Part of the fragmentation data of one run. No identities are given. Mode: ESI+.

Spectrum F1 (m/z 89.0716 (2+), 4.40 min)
{"msms": [[89.0716,14],[72.0816,34],[72.0452,100]]}

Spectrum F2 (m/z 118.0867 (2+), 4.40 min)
{"msms": [[137.5025,4],[131.3979,5],[118.0867,13],[105.4233,4],[100.0761,48],[99.6799,4],[90.0378,4],[86.3681,4],[83.0844,4],[79.8201,4],[79.7390,4],[79.6138,5],[79.5134,5],[76.2624,4],[76.1684,4],[76.0764,48],[73.0363,4],[73.0298,5],[72.0817,35],[58.0660,100],[56.0505,4],[55.0550,6]]}

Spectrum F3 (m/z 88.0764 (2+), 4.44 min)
{"msms": [[95.4209,1],[95.2941,1],[88.0764,100],[83.0425,1],[83.0226,1],[83.0129,1],[82.9964,1],[82.9711,1],[82.8879,1],[82.2578,1],[79.5562,1],[79.4514,1],[79.3903,1],[76.0449,1],[70.0659,28],[59.9912,2],[58.9347,1],[56.2556,1],[54.1289,1]]}

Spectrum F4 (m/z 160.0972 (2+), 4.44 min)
{"msms": [[160.0981,15],[143.0820,5],[142.0865,41],[121.7814,3],[118.0866,38],[118.0664,3],[114.0918,59],[104.0709,3],[101.0795,37],[100.0761,28],[96.2228,3],[90.0556,74],[87.2142,3],[83.3462,3],[79.7920,3],[79.7611,3],[77.9407,3],[72.0815,100],[72.0454,10],[71.0499,22],[58.0663,3],[55.0552,8]]}

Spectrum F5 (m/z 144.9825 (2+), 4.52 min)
{"msms": [[144.9818,11],[132.8764,1],[128.1071,2],[121.9665,100],[107.8752,2],[103.9562,5],[100.5521,1],[99.0638,2],[95.5933,2],[91.2260,1],[87.1280,2],[87.1044,1],[86.3600,1],[86.0974,3],[83.2722,2],[83.2672,1],[79.6928,1],[79.6879,1],[77.9398,1],[73.1934,1],[73.1887,1],[62.9299,44]]}

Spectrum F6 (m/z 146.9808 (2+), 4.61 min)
{"msms": [[146.9805,13],[123.9647,100],[107.8687,2],[105.9544,3],[100.0645,2],[95.3110,1],[95.2596,1],[86.8679,1],[86.8271,2],[86.7323,1],[82.8658,2],[79.4803,2],[79.4757,1],[79.4524,2],[79.4193,1],[79.4136,2],[79.3869,1],[76.1873,2],[76.1068,1],[72.9999,1],[72.9888,1],[64.9281,45]]}

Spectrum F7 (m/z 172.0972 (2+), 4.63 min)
{"msms": [[172.0970,86],[154.0865,16],[154.0719,3],[131.0817,79],[130.0864,28],[129.9963,3],[126.0916,100],[114.0553,3],[113.0599,11],[108.0814,3],[98.0969,6],[95.0498,10],[88.0764,84],[87.7999,3],[84.0815,26],[83.9427,3],[76.9524,3],[72.0815,3],[70.0659,17],[70.0296,9],[69.0344,6],[68.0505,3]]}

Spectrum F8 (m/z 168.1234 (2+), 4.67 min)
{"msms": [[151.0967,52],[150.0553,8],[133.0862,56],[127.0511,4],[122.0603,4],[115.0759,9],[95.0611,4],[93.0554,11],[91.1593,3],[91.0398,9],[87.1479,3],[87.1177,3],[87.0493,2],[79.7041,3],[79.6583,3],[79.6329,3],[76.3881,3],[75.0448,100],[73.0292,3],[70.6918,2],[59.0501,4],[57.0344,59]]}

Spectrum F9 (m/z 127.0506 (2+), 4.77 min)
{"msms": [[138.5649,1],[127.0505,100],[110.0241,25],[109.0765,1],[109.0402,8],[86.9215,1],[86.8173,1],[85.0654,1],[84.0451,10],[82.0295,4],[81.0454,1],[79.5981,1],[79.5277,1],[77.9422,1],[64.4161,1],[56.0504,4],[54.0348,4]]}

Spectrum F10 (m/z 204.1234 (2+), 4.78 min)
{"msms": [[204.1235,33],[186.1318,15],[186.1127,27],[186.0584,25],[158.1177,100],[148.0970,9],[144.1218,4],[144.0658,12],[140.1071,11],[134.0819,3],[127.0955,13],[126.1122,7],[126.0373,7],[102.0919,5],[102.0555,3],[87.1007,11],[86.0972,12],[85.0850,5],[85.0656,8],[84.0816,13],[84.0451,4],[70.0658,5]]}

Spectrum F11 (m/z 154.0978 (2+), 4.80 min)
{"msms": [[154.0982,49],[136.0875,22],[136.0760,5],[136.0401,1],[126.0917,17],[126.0555,2],[112.0874,20],[108.0812,18],[108.0451,4],[107.8768,1],[98.0609,3],[95.0610,100],[93.0579,2],[91.0547,5],[84.0819,3],[84.0450,4],[83.0612,3],[81.0708,2],[80.0501,4],[70.0660,1],[68.0502,5]]}

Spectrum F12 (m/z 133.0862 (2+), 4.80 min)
{"msms": [[138.5542,8],[107.8762,7],[105.0705,34],[95.0446,8],[91.0549,14],[90.6765,8],[86.6032,11],[86.5854,9],[82.8194,8],[82.7980,9],[79.2714,8],[79.2588,8],[79.2382,10],[79.2224,9],[79.1788,8],[77.9379,7],[76.0896,8],[75.0448,48],[72.0816,8],[59.0502,32],[58.9336,8],[57.0344,100]]}

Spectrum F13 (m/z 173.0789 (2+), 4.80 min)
{"msms": [[184.4481,2],[173.0788,100],[155.0706,2],[137.0603,2],[127.0951,6],[127.0762,2],[111.0447,2],[109.9417,1],[109.7813,1],[94.6886,2],[86.2384,2],[82.4818,2],[82.4518,1],[79.1251,1],[78.9374,2],[78.9187,2],[78.9042,1],[78.8936,2],[78.7858,2],[77.9318,2],[75.6381,1],[70.6859,1]]}

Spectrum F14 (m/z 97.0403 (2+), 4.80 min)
{"msms": [[113.0350,6],[107.8738,1],[97.0403,100],[95.4810,1],[95.0248,2],[86.9976,1],[86.9351,1],[83.1716,1],[83.1187,1],[83.1127,1],[79.5971,1],[79.5421,1],[79.5362,1],[79.5216,1],[77.9401,1],[76.2651,1],[76.2441,2],[76.1916,1],[73.1223,1],[73.0488,1],[70.1409,1],[69.0455,43]]}

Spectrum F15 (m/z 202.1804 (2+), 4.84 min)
{"msms": [[202.1803,100],[154.5894,1],[146.1175,1],[102.0918,22],[96.2223,1],[87.9773,1],[87.8511,1],[87.8053,1],[86.0971,3],[85.0654,4],[84.0815,4],[84.0171,1],[81.0704,1],[80.4256,1],[80.3778,1],[77.0971,1],[77.0390,1],[70.6929,1],[64.4134,1],[62.0609,6],[58.0660,3],[57.0708,1]]}

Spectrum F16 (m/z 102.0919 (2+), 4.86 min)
{"msms": [[118.2942,3],[107.8760,3],[102.0919,83],[87.7694,3],[87.6559,3],[86.3665,2],[85.0654,47],[84.0815,100],[83.8721,2],[80.4546,3],[80.3040,3],[77.9407,3],[77.7294,3],[77.0905,2],[73.7522,3],[67.0551,28],[64.4143,3],[58.9345,3],[58.0662,3],[57.0708,19],[57.0344,23],[56.0504,4]]}

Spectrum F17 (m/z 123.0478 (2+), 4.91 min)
{"msms": [[137.5058,1],[123.0472,16],[107.8788,2],[105.0374,100],[96.0446,1],[95.0493,1],[87.0879,1],[83.3942,1],[83.3694,1],[83.3573,1],[83.2761,1],[80.0504,2],[79.7824,1],[79.6813,1],[77.9434,1],[77.0063,20],[75.0271,1],[67.0552,2],[65.0065,5],[62.9907,20],[59.0501,2],[58.9369,1]]}

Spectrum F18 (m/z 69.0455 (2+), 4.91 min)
{"msms": [[69.0456,100]]}

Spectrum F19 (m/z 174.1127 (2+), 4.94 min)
{"msms": [[174.1128,20],[157.0972,1],[156.1020,10],[128.1073,100],[110.0967,8],[108.0810,2],[101.0838,2],[100.1127,1],[100.0763,50],[93.0705,2],[90.0556,1],[86.0605,2],[85.0653,2],[84.0815,2],[82.0658,2],[71.0738,3],[70.0659,2],[69.0708,2],[67.0549,2],[57.0343,2],[56.0503,4],[55.0551,4]]}

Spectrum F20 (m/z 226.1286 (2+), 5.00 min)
{"msms": [[208.1174,15],[208.0969,7],[191.0913,24],[180.1146,3],[180.0657,4],[173.0811,100],[162.1105,3],[156.0769,8],[155.0705,48],[143.0706,4],[115.0393,21],[113.0601,16],[110.0716,14],[109.0767,4],[109.0526,3],[99.0449,4],[97.0290,56],[87.0448,9],[85.0291,10],[69.0343,20],[59.0501,11],[57.0344,18]]}

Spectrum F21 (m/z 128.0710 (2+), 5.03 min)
{"msms": [[128.0706,68],[111.0275,21],[110.0974,6],[110.0608,6],[110.0440,5],[100.0767,2],[90.7207,2],[86.6927,2],[86.6461,2],[86.6399,2],[86.3629,2],[85.0490,6],[84.0452,3],[83.0331,2],[82.8510,2],[82.8338,2],[82.0659,100],[79.2738,2],[79.2487,2],[75.9375,3],[56.0506,2],[55.0551,19]]}

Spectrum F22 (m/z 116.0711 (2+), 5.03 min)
{"msms": [[116.0709,100],[99.4908,2],[99.0447,3],[98.0970,2],[98.0607,35],[96.2240,2],[94.8311,1],[88.0764,2],[86.6123,2],[82.6721,2],[79.2863,1],[79.1451,2],[79.0909,2],[79.0599,2],[79.0214,2],[75.7335,2],[71.0499,11],[70.0660,58],[57.0343,5],[56.0503,5],[55.0552,11],[55.0188,14]]}

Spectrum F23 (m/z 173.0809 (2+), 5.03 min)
{"msms": [[173.0790,95],[155.0705,21],[153.2708,2],[137.0601,3],[127.0954,3],[127.0761,3],[115.0393,22],[113.0601,50],[111.0442,3],[97.0652,6],[97.0290,59],[95.0499,3],[87.0448,13],[85.0292,9],[81.0707,7],[81.0340,3],[76.3492,2],[73.0292,3],[69.0342,19],[67.0550,7],[59.0501,14],[57.0344,100]]}

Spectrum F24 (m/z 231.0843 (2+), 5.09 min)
{"msms": [[231.0842,100],[213.1262,1],[213.0742,5],[195.1386,1],[185.0918,1],[171.0630,4],[140.1076,1],[135.1169,5],[112.0762,2],[107.8775,1],[93.0707,1],[87.9889,1],[87.9773,1],[86.0971,2],[84.0817,1],[80.5055,1],[80.4595,1],[77.0714,1],[77.0590,1],[76.9940,1],[72.0816,1],[70.0659,1]]}

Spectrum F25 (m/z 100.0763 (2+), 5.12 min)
{"msms": [[116.3814,1],[107.8865,1],[100.0763,100],[86.8585,1],[86.8043,1],[83.0865,1],[82.9919,1],[82.9868,1],[82.9589,1],[82.0660,4],[79.4204,1],[79.3943,1],[79.3690,1],[78.5946,1],[76.0788,1],[76.0265,1],[72.0816,1],[56.0504,12],[55.0552,3]]}

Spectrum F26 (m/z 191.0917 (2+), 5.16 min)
{"msms": [[191.0908,12],[173.0815,17],[155.0701,25],[127.0757,5],[117.0550,40],[115.0394,59],[113.0602,41],[109.0651,9],[99.0446,88],[97.0290,100],[87.0447,29],[85.0292,27],[83.0499,5],[81.0344,21],[75.0450,19],[73.0291,13],[71.0499,38],[69.0343,100],[61.0290,4],[59.0501,28],[57.0344,90],[53.0395,4]]}

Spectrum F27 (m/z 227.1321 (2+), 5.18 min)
{"msms": [[199.0877,4],[192.0951,31],[185.1414,11],[174.0844,100],[173.0816,5],[168.1133,23],[167.0704,6],[156.0746,54],[128.1075,12],[116.0430,13],[114.0920,16],[114.0647,11],[111.0755,5],[110.0724,5],[98.0321,31],[97.0290,23],[90.4369,4],[86.3716,6],[82.5743,4],[72.0818,16],[70.0379,12],[69.0345,13]]}

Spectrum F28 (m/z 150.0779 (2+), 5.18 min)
{"msms": [[150.0777,100],[135.0542,1],[133.0511,2],[123.0670,6],[108.0439,3],[96.0563,2],[94.0406,5],[82.0407,1],[57.0457,1]]}

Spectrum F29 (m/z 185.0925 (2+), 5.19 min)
{"msms": [[185.0924,100],[167.0819,6],[157.0973,14],[153.1847,2],[139.0863,8],[137.0715,2],[125.0708,2],[114.0558,2],[111.0445,2],[107.8734,2],[98.0606,3],[91.2848,2],[87.1828,2],[86.0972,2],[86.0608,2],[79.7899,2],[79.6930,2],[70.0660,42],[69.0455,11],[69.0340,2],[68.0503,3],[60.0452,6]]}

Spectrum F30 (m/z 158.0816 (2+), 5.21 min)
{"msms": [[158.0814,100],[140.0706,8],[130.0868,2],[121.7861,1],[116.0712,1],[113.0297,1],[112.0761,76],[98.0607,1],[95.0497,1],[87.1448,1],[87.1262,1],[84.0815,3],[84.0452,29],[83.4675,1],[83.2985,1],[83.2774,1],[81.0341,1],[79.8756,1],[77.9412,1],[69.0705,1],[69.0343,5],[56.0504,3]]}

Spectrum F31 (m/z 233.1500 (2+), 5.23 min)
{"msms": [[233.1506,30],[215.1408,10],[187.1444,14],[132.1019,16],[107.8744,3],[100.1125,3],[95.1429,2],[94.9757,3],[90.6123,3],[86.5372,2],[86.3575,3],[86.0971,100],[82.7361,5],[79.2476,3],[79.1805,3],[79.1756,3],[75.9285,3],[74.0608,55],[72.7190,3],[69.0709,5],[56.0505,9],[54.1234,3]]}

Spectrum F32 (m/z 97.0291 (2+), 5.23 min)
{"msms": [[107.8738,2],[104.6842,2],[99.6833,3],[97.0290,100],[95.0317,2],[86.6343,2],[86.4485,3],[86.4206,2],[86.3527,3],[82.7389,2],[82.5788,2],[82.5727,2],[79.2649,2],[79.2206,2],[79.1797,3],[79.1654,2],[79.1344,3],[79.1103,2],[75.8455,3],[69.0344,40],[54.9170,2],[51.8586,2]]}

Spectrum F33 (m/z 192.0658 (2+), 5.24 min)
{"msms": [[192.0649,5],[174.0553,16],[146.0602,100],[133.0321,3],[132.0474,10],[128.0497,14],[118.0659,1],[105.0011,3],[86.0609,4],[85.0654,1]]}

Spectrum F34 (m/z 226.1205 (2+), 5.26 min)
{"msms": [[226.1200,10],[191.0916,26],[180.1136,5],[173.0810,100],[156.0769,12],[155.0704,53],[143.0704,6],[117.0550,4],[115.0393,23],[113.0600,13],[110.0715,15],[101.0602,3],[99.0444,5],[97.0290,56],[87.0447,9],[85.0291,9],[83.0611,3],[75.0448,1],[73.0293,4],[69.0343,23],[59.0500,10],[57.0344,17]]}

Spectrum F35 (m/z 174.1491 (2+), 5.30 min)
{"msms": [[174.1490,100],[157.0977,1],[156.1021,11],[146.0601,22],[128.1071,10],[128.0499,4],[114.0915,4],[114.0635,3],[100.0762,54],[98.0323,4],[97.0291,3],[87.0446,1],[79.9021,1],[69.0707,3],[60.0816,14],[59.0739,3],[58.0660,9],[58.0377,4],[57.0343,8],[56.0503,3],[55.0551,1],[55.0187,1]]}

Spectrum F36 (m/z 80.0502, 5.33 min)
{"msms": [[80.0503,100],[53.0395,2]]}

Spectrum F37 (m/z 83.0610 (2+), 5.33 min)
{"msms": [[104.9940,9],[86.8626,11],[86.7582,11],[83.0609,100],[79.5696,13],[79.5601,10],[79.5151,11],[79.4680,11],[79.4111,11],[79.3807,10],[76.2172,11],[76.0405,11],[72.9827,12],[72.9323,9],[58.9376,10],[55.0552,16],[52.0219,9]]}

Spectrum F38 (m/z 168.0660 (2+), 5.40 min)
{"msms": [[168.0656,45],[151.0968,4],[150.0552,100],[140.0707,3],[138.0552,5],[133.0864,4],[127.0504,2],[126.0555,3],[122.0604,15],[108.0445,1],[107.8746,1],[106.0657,3],[98.0600,1],[96.2223,1],[96.0449,4],[94.0658,13],[86.3615,1],[79.0551,1],[75.0449,6],[67.0551,8],[57.0344,2],[53.0395,2]]}

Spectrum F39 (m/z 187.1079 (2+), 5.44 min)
{"msms": [[187.1076,44],[170.0814,21],[169.0986,10],[169.0502,3],[146.0604,6],[145.0973,100],[141.1026,7],[141.0748,24],[140.0712,3],[128.0709,46],[113.0800,7],[113.0352,3],[112.0760,2],[100.0762,35],[90.4265,2],[88.0225,2],[82.5346,2],[82.0659,16],[79.0064,2],[75.0563,6],[56.0504,21],[55.0551,3]]}

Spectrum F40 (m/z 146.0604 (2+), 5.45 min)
{"msms": [[159.0697,1],[153.1092,1],[153.0952,1],[146.0602,100],[129.0452,1],[128.0710,1],[128.0498,24],[118.0875,1],[118.0651,1],[111.0186,1],[105.5026,1],[104.0699,1],[100.0222,1],[95.5511,1],[91.0550,2],[90.0554,2],[86.3609,1],[83.3546,1],[79.7712,1],[76.4371,1],[73.2295,1],[58.9342,1]]}

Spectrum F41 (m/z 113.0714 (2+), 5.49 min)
{"msms": [[113.0714,67],[95.0610,100],[83.0501,2],[70.0659,5],[70.0296,1],[68.0504,12]]}

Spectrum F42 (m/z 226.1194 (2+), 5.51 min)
{"msms": [[226.1197,40],[208.1104,8],[191.0915,25],[180.1136,19],[180.0659,4],[173.0810,100],[156.0770,41],[155.0705,53],[143.0704,10],[115.0394,26],[113.0601,14],[110.0718,63],[99.0447,5],[97.0290,60],[95.0614,4],[93.0455,5],[87.0448,10],[85.0291,11],[83.0611,9],[69.0343,23],[59.0500,10],[57.0344,21]]}

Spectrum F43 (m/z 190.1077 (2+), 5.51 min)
{"msms": [[190.1075,29],[172.1335,8],[172.0972,25],[162.0551,14],[148.0969,16],[144.1383,69],[144.1021,100],[144.0449,8],[126.1283,12],[116.0713,2],[116.0499,11],[112.0763,3],[102.0919,30],[86.0973,3],[86.0608,3],[85.0655,25],[84.0815,24],[70.0661,7],[67.0552,9],[58.0661,3],[57.0708,3],[56.0505,3]]}

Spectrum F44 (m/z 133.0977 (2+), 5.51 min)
{"msms": [[153.2041,22],[131.3526,22],[121.8001,21],[115.0872,70],[105.0705,21],[100.4649,18],[95.6505,19],[95.6441,18],[91.3347,18],[90.0919,19],[87.2655,25],[86.3731,19],[83.3951,19],[83.2960,19],[79.8392,18],[79.8325,19],[76.4704,18],[73.0655,66],[73.0406,49],[72.0816,100],[58.9416,19],[55.0552,87]]}

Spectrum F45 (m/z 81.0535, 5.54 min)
{"msms": [[81.0535,100],[54.0428,1],[53.0395,2]]}

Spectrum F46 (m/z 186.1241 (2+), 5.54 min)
{"msms": [[186.1259,100],[168.1007,1],[168.0664,5],[144.0661,4],[140.1071,20],[140.0707,58],[138.0550,11],[128.0711,3],[126.0555,9],[114.0664,9],[112.0761,17],[98.0608,3],[96.0453,3],[94.0662,1],[86.0720,1],[84.0451,6],[82.0659,6],[81.0344,3],[73.0655,4],[70.0660,3],[68.0506,4],[55.0552,10]]}

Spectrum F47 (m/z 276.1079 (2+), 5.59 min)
{"msms": [[276.1078,19],[230.1389,3],[186.0763,38],[168.0657,39],[144.0657,23],[138.0551,100],[127.0393,2],[126.0553,17],[109.0288,4],[98.0605,6],[97.0290,4],[96.0450,21],[84.0452,7],[81.0342,4],[80.0502,2],[70.0658,2],[69.0343,5],[68.0503,2],[60.0454,1],[56.0504,2],[55.0187,1],[53.0394,2]]}

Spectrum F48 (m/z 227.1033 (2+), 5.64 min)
{"msms": [[227.1025,100],[210.0769,10],[209.1145,3],[209.0933,21],[191.1060,2],[184.4812,2],[181.1153,4],[181.0971,17],[174.0846,4],[167.1069,3],[157.0807,8],[156.0754,8],[116.0709,72],[111.0753,6],[110.0715,7],[87.9552,2],[85.0654,2],[84.0450,53],[77.1051,2],[70.0659,55],[68.0504,2],[56.0504,3]]}

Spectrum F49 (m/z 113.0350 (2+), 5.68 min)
{"msms": [[113.0350,75],[96.0086,19],[95.0610,100],[95.0253,3],[83.0498,1],[82.0532,1],[70.0296,26],[68.0503,10],[68.0140,1]]}

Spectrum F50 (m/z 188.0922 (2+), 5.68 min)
{"msms": [[188.0918,33],[170.1166,3],[170.0813,100],[170.0269,6],[146.1006,9],[146.0814,2],[146.0603,2],[142.0865,29],[129.0747,3],[128.0711,10],[126.0553,3],[124.0762,5],[111.0445,5],[100.0761,5],[98.0605,8],[96.0814,15],[86.2956,2],[86.2901,2],[86.0607,3],[84.0450,36],[60.0455,2],[56.0504,10]]}

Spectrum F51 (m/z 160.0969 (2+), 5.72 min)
{"msms": [[160.0969,27],[142.0865,6],[114.1280,8],[114.0918,100],[114.0559,2],[100.0763,63],[96.0814,11],[87.0684,4],[86.0972,3],[86.0606,2],[84.0451,1],[70.0659,11],[58.0661,1],[56.0503,3],[55.0552,3]]}

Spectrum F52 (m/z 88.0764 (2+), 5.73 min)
{"msms": [[107.8792,1],[96.2271,1],[88.0764,66],[75.9212,1],[71.0499,13],[70.0660,100],[53.0395,7]]}

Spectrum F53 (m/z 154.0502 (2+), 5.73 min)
{"msms": [[154.0499,100],[136.0395,1],[126.0551,8],[113.0349,15],[110.0604,5],[108.0448,5],[96.0450,1],[96.0085,1],[82.0655,1],[80.0501,2],[70.0296,2],[67.0423,1],[65.0395,1]]}

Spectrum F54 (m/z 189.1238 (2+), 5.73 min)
{"msms": [[189.1235,11],[171.0849,10],[131.3609,1],[118.0865,4],[96.2246,1],[95.5990,1],[87.1357,1],[87.1078,2],[86.3624,1],[86.0971,34],[84.0452,1],[83.3658,1],[79.7796,1],[79.7746,1],[79.7243,2],[79.6998,1],[76.4455,1],[76.4403,1],[76.3507,1],[76.3454,2],[72.0816,100],[55.0551,11]]}

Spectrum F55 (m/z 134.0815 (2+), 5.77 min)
{"msms": [[134.0812,14],[116.0711,92],[92.0713,100],[88.0763,6],[87.9424,4],[86.3626,5],[80.4948,5],[80.4570,5],[80.4509,5],[80.4332,4],[80.4284,4],[80.4164,4],[77.0737,4],[77.0680,4],[77.0460,4],[74.0609,52],[73.8891,5],[73.8684,5],[60.0453,17],[58.9353,5],[57.0343,5],[56.0503,18]]}

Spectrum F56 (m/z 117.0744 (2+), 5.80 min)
{"msms": [[132.3432,1],[117.0746,100],[107.8720,1],[100.0403,2],[99.0639,32],[95.1002,1],[86.7670,1],[86.6548,1],[82.9102,1],[82.8774,1],[79.3255,1],[79.2861,1],[79.2806,1],[77.9391,1],[72.0454,1],[71.0693,14],[70.0660,4],[59.0502,1],[57.0345,1],[56.0585,3],[56.0221,11],[55.0187,9]]}

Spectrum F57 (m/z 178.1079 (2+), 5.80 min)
{"msms": [[178.1075,46],[160.0972,79],[142.0859,34],[136.0970,17],[136.0758,48],[133.0318,72],[132.0845,11],[118.0867,23],[102.0555,46],[101.0605,10],[100.0763,69],[91.0547,19],[86.4436,8],[86.3498,9],[84.0813,11],[83.0498,27],[82.0658,25],[79.0883,9],[79.0064,10],[74.0608,8],[61.0117,9],[60.0452,100]]}

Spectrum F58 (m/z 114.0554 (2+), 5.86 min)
{"msms": [[128.7670,1],[114.0554,100],[97.0120,4],[96.2318,1],[96.0815,5],[96.0647,4],[96.0451,4],[91.6038,1],[87.5978,1],[87.5188,1],[87.4678,1],[80.0931,1],[79.0549,7],[76.6842,1],[76.6653,1],[73.5247,1],[73.5021,1],[71.0329,5],[70.0658,6],[70.0296,3],[69.0708,5],[68.0503,33]]}

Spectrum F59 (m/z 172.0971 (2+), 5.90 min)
{"msms": [[172.0968,100],[154.0866,5],[144.1023,4],[126.1281,2],[126.0916,75],[126.0551,5],[114.0669,4],[102.0554,2],[98.0969,6],[98.0604,4],[91.3504,1],[87.1787,1],[86.3628,1],[86.0606,5],[84.0815,28],[84.0451,2],[82.0659,2],[76.3782,1],[70.0658,3],[69.0345,1],[56.0503,4],[55.0551,4]]}

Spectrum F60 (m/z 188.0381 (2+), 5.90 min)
{"msms": [[188.0378,71],[170.1162,2],[170.0813,100],[170.0272,3],[152.0709,2],[146.0812,1],[142.0865,11],[128.0709,3],[126.0556,1],[124.0759,7],[111.0443,3],[96.0814,14],[85.0110,2],[84.0451,35],[83.0498,1],[69.0705,1],[68.0504,4],[56.0504,6],[55.0549,1]]}

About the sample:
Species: Homo sapiens
Mass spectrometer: Thermo Q Exactive HF hybrid Orbitrap
Preparation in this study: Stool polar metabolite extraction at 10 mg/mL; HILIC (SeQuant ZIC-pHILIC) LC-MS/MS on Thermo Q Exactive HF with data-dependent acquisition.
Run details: clinical group: not peanut allergic (tolerant); material: feces; allergic infant: Tolerant 8 yrs; chromatography: HILIC; SeQuant ZIC-pHILIC (150 x 2.1 mm,5um)
Study: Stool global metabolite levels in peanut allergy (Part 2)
